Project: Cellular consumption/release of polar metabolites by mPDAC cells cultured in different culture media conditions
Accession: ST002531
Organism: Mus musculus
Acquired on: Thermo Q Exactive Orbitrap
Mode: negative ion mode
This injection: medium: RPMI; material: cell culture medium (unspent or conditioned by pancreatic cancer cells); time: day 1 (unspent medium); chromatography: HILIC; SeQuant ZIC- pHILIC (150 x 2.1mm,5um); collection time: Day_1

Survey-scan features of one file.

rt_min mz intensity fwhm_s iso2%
6.39 157.977 3.5e4 24 -
6.39 185.966 2.9e4 46 -
6.39 148.971 2.8e4 19 -
6.39 553.848 2.4e4 8 -
6.39 196.911 2.1e4 13 -
6.39 113.025 2.0e4 11 -
6.41 314.933 8.2e4 24 -
6.41 227.034 7.7e4 10 -
6.41 101.982 4.8e4 19 -
6.41 207.947 3.3e4 20 -
6.41 130.051 2.5e4 26 -
6.41 248.082 1.8e4 11 -
6.43 147.964 2.4e4 23 -
6.43 421.879 1.8e4 18 -
6.45 199.001 3.5e4 30 -
6.45 423.939 1.8e4 17 -
6.49 77.015 6.5e4 25 -
6.49 115.004 3.7e4 16 -
6.49 865.167 2.3e4 24 -
6.49 197.735 1.9e4 5 -
6.49 469.739 1.8e4 16 -
6.51 119.036 2.3e4 26 -
6.55 76.971 1.6e5 27 -
6.55 638.123 3.7e4 38 -
6.55 81.046 2.6e4 35 -
6.55 165.080 1.9e4 20 -
6.57 215.066 6.0e4 14 -
6.57 130.078 2.4e4 10 -
6.59 294.400 1.8e4 18 -
6.59 436.861 1.7e4 21 -
6.61 283.166 3.1e4 8 -
6.61 138.971 3.1e4 30 -
6.61 145.052 2.1e4 26 -
6.63 76.971 1.7e5 8 -
6.63 136.108 1.1e5 14 -
6.63 131.085 7.6e4 15 -
6.63 159.474 1.9e4 27 -
6.63 221.156 1.8e4 35 -
6.65 130.102 5.1e4 12 -
6.65 277.933 2.0e4 14 -
6.65 214.071 1.7e4 15 -
6.67 139.020 1.1e5 17 -
6.67 226.077 4.2e4 13 -
6.67 159.537 3.7e4 12 -
6.67 115.004 3.1e4 8 -
6.67 130.098 3.0e4 11 -
6.67 270.066 3.0e4 15 -
6.67 170.081 2.5e4 13 -
6.67 219.079 1.9e4 15 -
6.67 294.906 1.8e4 10 -
6.69 304.055 1.8e5 13 10
6.69 334.060 1.3e5 17 -
6.69 166.083 6.9e4 29 -
6.69 333.039 2.8e4 17 -
6.69 130.070 2.8e4 13 -
6.69 293.046 2.3e4 15 -
6.69 453.016 1.9e4 19 -
6.69 292.202 1.7e4 30 -
6.69 423.933 1.7e4 33 -
6.71 130.076 3.1e4 15 -
6.71 414.879 2.0e4 19 -
6.71 194.941 2.0e4 33 -
6.73 300.873 2.9e4 19 -
6.73 188.976 2.4e4 6 -
6.73 355.047 2.3e4 17 -
6.73 90.972 2.2e4 52 -
6.73 105.039 2.1e4 7 -
6.73 177.042 2.0e4 30 -
6.73 220.067 1.9e4 17 -
6.73 138.021 1.8e4 33 -
6.75 126.906 1.5e5 20 -
6.75 310.099 1.1e5 21 -
6.75 162.961 3.3e4 33 -
6.75 188.907 2.5e4 15 -
6.75 230.014 1.9e4 21 -
6.75 398.876 1.8e4 27 -
6.75 234.923 1.8e4 29 -
6.75 159.067 1.8e4 31 -
6.75 337.900 1.7e4 24 -
6.77 76.971 1.7e5 5 -
6.77 139.026 3.7e4 21 -
6.77 115.004 2.9e4 13 -
6.77 400.107 2.3e4 12 -
6.77 104.004 2.2e4 43 -
6.79 128.031 4.9e4 6 -
6.79 257.927 2.3e4 30 -
6.81 96.978 2.0e5 100 -
6.81 121.030 2.6e4 27 -
6.81 238.110 2.1e4 32 -
6.81 232.028 2.1e4 19 -
6.81 211.099 2.0e4 42 -
6.81 523.370 1.8e4 18 -
6.83 94.978 4.9e4 33 -
6.83 188.038 3.3e4 13 -
6.83 233.926 3.0e4 26 -
6.83 351.863 2.8e4 56 -
6.83 189.078 2.2e4 26 -
6.83 297.155 1.8e4 7 -
6.85 148.040 3.7e4 12 -
6.85 148.051 3.7e4 8 -
6.85 424.012 3.0e4 10 -
6.85 174.964 2.2e4 33 -
6.85 137.968 2.0e4 13 -
6.85 239.061 1.9e4 21 -
6.85 100.934 1.9e4 24 -
6.85 499.152 1.9e4 29 -
6.87 377.051 4.9e4 14 -
6.87 399.989 4.4e4 10 -
6.87 319.079 3.1e4 13 -
6.87 292.894 1.9e4 24 -
6.89 244.033 4.1e4 15 -
6.89 191.033 2.0e4 30 -
6.89 247.971 1.9e4 12 -
6.89 199.956 1.8e4 22 -
6.91 166.995 2.5e4 24 -
6.91 523.383 2.1e4 24 -
6.91 668.505 1.9e4 8 -
6.91 374.118 1.8e4 7 -
6.93 153.062 4.9e4 17 -
6.95 225.066 4.6e4 16 -
6.95 94.984 4.4e4 19 -
6.95 299.071 3.2e4 14 -
6.95 304.087 1.9e4 17 -
6.95 187.063 1.9e4 11 -
6.97 149.044 3.3e4 15 -
6.97 865.171 2.3e4 16 -
6.97 196.049 2.3e4 30 -
6.97 330.864 2.1e4 24 -
6.97 265.059 1.9e4 12 -
6.99 128.031 1.4e5 12 -
6.99 128.057 3.1e4 23 -
6.99 335.050 1.9e4 5 -
7.01 128.032 1.2e5 14 -
7.01 233.976 2.0e4 29 -
7.03 381.977 2.7e4 43 -
7.03 255.883 2.0e4 10 -
7.05 380.981 3.8e4 35 -
7.05 339.203 2.6e4 96 -
7.05 256.126 2.0e4 19 -
7.07 350.863 1.0e5 73 -
7.07 125.901 2.3e4 5 -
7.09 76.971 1.1e5 5 -
7.09 385.997 2.7e4 28 -
7.09 553.856 2.6e4 6 -
7.09 158.062 2.1e4 14 -
7.11 309.016 1.1e5 30 -
7.11 306.016 6.5e4 29 -
7.11 173.047 2.5e4 23 -
7.11 131.010 2.4e4 29 -
7.11 115.922 2.3e4 18 -
7.13 273.885 1.1e5 74 -
7.13 192.913 1.0e5 78 -
7.13 753.663 2.3e4 17 -
7.15 379.981 2.0e5 32 -
7.15 224.025 9.4e4 26 -
7.15 227.962 8.3e4 23 -
7.15 159.474 2.6e4 17 -
7.15 142.918 2.6e4 14 -
7.15 865.186 2.4e4 65 -
7.15 138.371 2.1e4 28 -
7.15 586.761 2.0e4 31 -
7.15 128.692 2.0e4 22 -
7.17 133.049 2.0e5 13 -
7.17 160.028 1.9e5 29 -
7.17 150.018 7.8e4 25 -
7.17 115.034 5.4e4 26 -
7.17 79.031 5.1e4 29 -
7.17 93.008 4.7e4 12 -
7.17 424.014 4.2e4 6 -
7.17 270.891 3.9e4 53 -
7.17 553.813 3.0e4 6 -
7.17 366.987 2.5e4 22 -
7.17 250.853 2.0e4 32 -
7.17 256.743 2.0e4 82 -
7.17 131.046 2.0e4 25 -
7.17 191.021 1.8e4 12 -
7.19 155.035 5.7e4 23 -
7.19 232.979 5.4e4 24 -
7.19 128.049 4.7e4 26 -
7.19 279.062 4.4e4 17 -
7.19 123.298 4.4e4 23 -
7.19 128.027 4.3e4 14 -
7.19 217.036 2.7e4 23 -
7.19 155.011 2.6e4 36 -
7.19 462.975 2.5e4 20 -
7.19 255.983 2.0e4 17 -
7.19 118.928 1.7e4 39 -
7.21 229.042 8.6e4 23 -
7.21 134.050 7.5e4 16 -
7.21 309.024 3.4e4 20 -
7.21 190.011 3.0e4 14 -
7.21 335.022 3.0e4 6 -
7.21 159.593 2.9e4 80 -
7.21 159.476 2.5e4 22 -
7.21 662.391 2.5e4 19 -
7.21 118.817 2.3e4 20 -
7.21 250.849 2.1e4 52 -
7.21 107.017 2.0e4 37 -
7.21 407.170 1.9e4 11 -
7.21 158.588 1.9e4 28 -
7.21 149.316 1.8e4 24 -
7.21 88.789 1.7e4 13 -
7.23 267.113 1.8e5 17 -
7.23 303.999 1.3e5 34 -
7.23 284.079 9.7e4 13 -
7.23 228.971 5.5e4 34 -
7.23 289.095 4.2e4 12 -
7.23 523.381 2.8e4 12 -
7.23 159.592 2.5e4 25 -
7.23 230.968 2.2e4 19 -
7.23 211.733 2.2e4 22 -
7.23 753.676 2.2e4 18 -
7.23 146.692 1.9e4 48 -
7.23 114.578 1.9e4 10 -
7.25 303.003 2.1e5 30 -
7.25 384.998 1.5e5 35 -
7.25 297.000 9.7e4 37 -
7.25 201.115 8.3e4 25 -
7.25 91.001 4.9e4 11 -
7.25 137.987 3.4e4 19 -
7.25 361.970 3.3e4 22 -
7.25 218.006 3.2e4 12 -
7.25 133.063 3.1e4 12 -
7.25 223.023 2.5e4 16 -
7.25 133.075 2.1e4 10 -
7.25 133.032 2.1e4 6 -
7.25 85.005 2.0e4 17 -
7.27 308.019 1.7e5 30 -
7.27 128.030 1.3e5 14 -
7.27 129.033 1.1e5 17 -
7.27 116.072 7.2e4 13 -
7.27 365.138 5.8e4 11 -
7.27 159.539 5.0e4 5 -
7.27 279.130 4.4e4 12 -
7.27 128.045 4.2e4 17 -
7.27 128.025 3.9e4 16 -
7.27 121.005 3.5e4 12 -
7.27 133.042 3.3e4 19 -
7.27 142.984 3.2e4 25 -
7.27 125.901 2.5e4 19 -
7.27 350.358 2.5e4 10 -
7.27 452.093 2.2e4 12 -
7.27 360.118 2.1e4 61 -
7.27 294.403 2.1e4 38 -
7.29 196.905 8.9e4 78 -
7.29 143.917 8.3e4 36 -
7.29 196.024 7.2e4 17 -
7.29 201.041 5.3e4 19 -
7.29 258.083 4.1e4 17 -
7.29 212.019 3.8e4 19 -
7.29 121.030 3.2e4 5 -
7.29 122.976 2.8e4 25 -
7.29 340.900 2.5e4 10 -
7.29 428.841 2.4e4 47 -
7.29 386.994 2.3e4 22 -
7.29 667.942 2.3e4 11 -
7.29 128.016 2.1e4 23 -
7.31 128.023 7.7e4 13 -
7.31 91.001 6.8e4 6 -
7.31 133.068 4.5e4 14 -
7.31 90.995 2.4e4 19 -
7.31 156.068 2.3e4 72 -
7.31 178.967 2.2e4 25 -
7.31 469.736 1.8e4 44 -
7.31 100.005 1.7e4 90 -
7.33 128.051 5.9e4 17 -
7.33 80.975 3.0e4 16 -
7.33 91.012 2.8e4 14 -
7.33 553.853 2.4e4 8 -
7.33 116.026 2.2e4 20 -
7.35 244.961 3.3e4 22 -
7.35 248.079 2.5e4 10 -
7.35 404.889 2.5e4 12 -
7.35 366.987 1.9e4 7 -
7.35 93.997 1.8e4 8 -
7.37 84.991 1.6e5 24 -
7.37 112.986 1.1e5 14 -
7.37 163.083 5.7e4 14 -
7.37 256.088 5.5e4 19 -
7.37 141.987 4.9e4 25 -
7.37 88.153 2.0e4 5 -
7.37 142.991 1.8e4 7 -
7.39 194.097 7.0e4 10 -
7.39 187.074 5.2e4 7 -
7.39 152.979 3.5e4 12 -
7.39 330.864 2.9e4 37 -
7.39 202.670 2.0e4 10 -
7.41 118.967 2.6e4 25 -
7.41 137.941 2.6e4 11 -
7.41 108.007 2.3e4 26 -
7.41 296.943 2.3e4 10 -
7.41 207.101 1.8e4 7 -
7.43 88.005 1.4e5 26 -
7.43 91.008 5.8e4 12 -
7.43 278.932 5.7e4 13 -
7.43 190.957 4.6e4 20 -
7.43 219.965 4.5e4 14 -
7.43 128.981 3.8e4 14 -
7.43 326.911 3.2e4 20 -
7.43 335.047 1.9e4 10 -
7.45 149.048 2.2e5 7 -
7.45 146.047 1.4e5 8 -
7.45 144.031 1.2e5 7 -
7.45 151.064 6.7e4 10 -
7.45 323.015 6.4e4 8 -
7.45 131.038 4.4e4 8 -
7.45 159.060 4.0e4 8 -
7.45 317.998 3.8e4 7 -
7.45 220.962 3.7e4 10 -
7.45 94.978 2.9e4 10 -
7.45 200.954 2.7e4 19 -
7.45 115.004 2.5e4 8 -
7.45 168.974 2.4e4 10 -
7.45 119.036 2.1e4 28 -
7.45 320.014 2.1e4 8 -
7.45 126.020 2.0e4 7 -
7.45 114.020 2.0e4 43 -
7.45 179.078 1.9e4 6 -
7.45 342.122 1.8e4 8 -
7.45 423.939 1.8e4 8 -
7.47 137.037 1.5e5 8 -
7.47 76.971 1.1e5 13 -
7.47 176.004 7.0e4 10 -
7.47 362.061 4.5e4 34 -
7.47 150.964 3.5e4 17 -
7.47 252.094 3.4e4 13 -
7.47 189.042 3.1e4 10 -
7.47 167.059 2.0e4 30 -
7.47 184.969 1.7e4 11 -
7.49 136.041 7.2e4 30 -
7.49 275.937 2.5e4 35 -
7.49 173.083 2.3e4 13 -
7.49 115.921 2.3e4 12 -
7.49 242.963 2.1e4 56 -
7.49 196.102 2.0e4 14 -
7.49 256.929 2.0e4 19 -
7.49 204.915 1.9e4 36 -
7.51 252.886 1.4e5 44 -
7.51 298.959 8.9e4 8 -
7.51 376.937 2.5e4 6 -
7.51 352.860 2.1e4 28 -
7.53 274.882 4.9e4 72 -
7.53 414.879 3.4e4 35 -
7.53 424.009 3.0e4 8 -
7.53 182.058 2.5e4 11 -
7.53 343.066 2.4e4 30 -
7.53 102.020 2.3e4 11 -
7.53 137.987 2.1e4 8 -
7.53 513.168 1.9e4 17 -
7.53 423.933 1.8e4 12 -
7.53 480.868 1.7e4 7 -
7.55 336.901 8.9e4 40 15
7.55 135.946 7.1e4 29 -
7.55 127.949 4.3e4 10 -
7.55 433.044 3.8e4 10 -
7.55 137.941 2.8e4 10 -
7.55 179.086 2.7e4 12 -
7.55 113.025 2.0e4 40 -
7.57 254.884 1.4e5 43 -
7.57 259.078 1.0e5 12 -
7.57 161.068 6.7e4 13 -
7.57 346.959 3.4e4 13 -
7.57 261.139 2.2e4 12 -
7.57 474.846 2.0e4 29 -
7.57 126.906 2.0e4 22 -
7.59 76.971 1.9e5 10 -
7.59 373.006 1.0e5 13 -
7.59 172.993 8.2e4 12 -
7.59 115.004 2.6e4 13 -
7.59 255.883 2.4e4 34 -
7.59 170.084 2.1e4 37 -
7.61 116.067 3.8e4 14 -
7.61 339.994 2.3e4 13 -
7.61 365.990 2.1e4 12 -
7.61 215.069 2.0e4 7 -
7.63 166.027 2.0e5 11 -
7.63 171.068 9.6e4 14 -
7.63 263.146 8.8e4 14 -
7.63 270.113 3.9e4 11 -
7.63 358.883 3.0e4 32 -
7.63 103.023 2.6e4 10 -
7.63 335.905 2.5e4 42 -
7.63 104.004 1.9e4 12 -
7.63 423.939 1.9e4 12 -
7.63 450.983 1.8e4 11 -
7.65 162.044 1.2e5 11 -
7.65 122.968 5.8e4 36 -
7.65 116.078 4.2e4 12 -
7.65 293.893 2.1e4 25 -
7.65 199.956 1.9e4 31 -
7.65 294.906 1.8e4 32 -
7.67 241.107 5.8e4 13 -
7.67 368.017 4.5e4 16 -
7.67 159.068 4.2e4 17 -
7.67 227.852 1.9e4 16 -
7.67 396.868 1.8e4 26 -
7.69 336.010 4.2e4 13 -
7.69 212.061 4.0e4 11 -
7.69 194.941 3.3e4 33 -
7.69 134.974 2.9e4 32 -
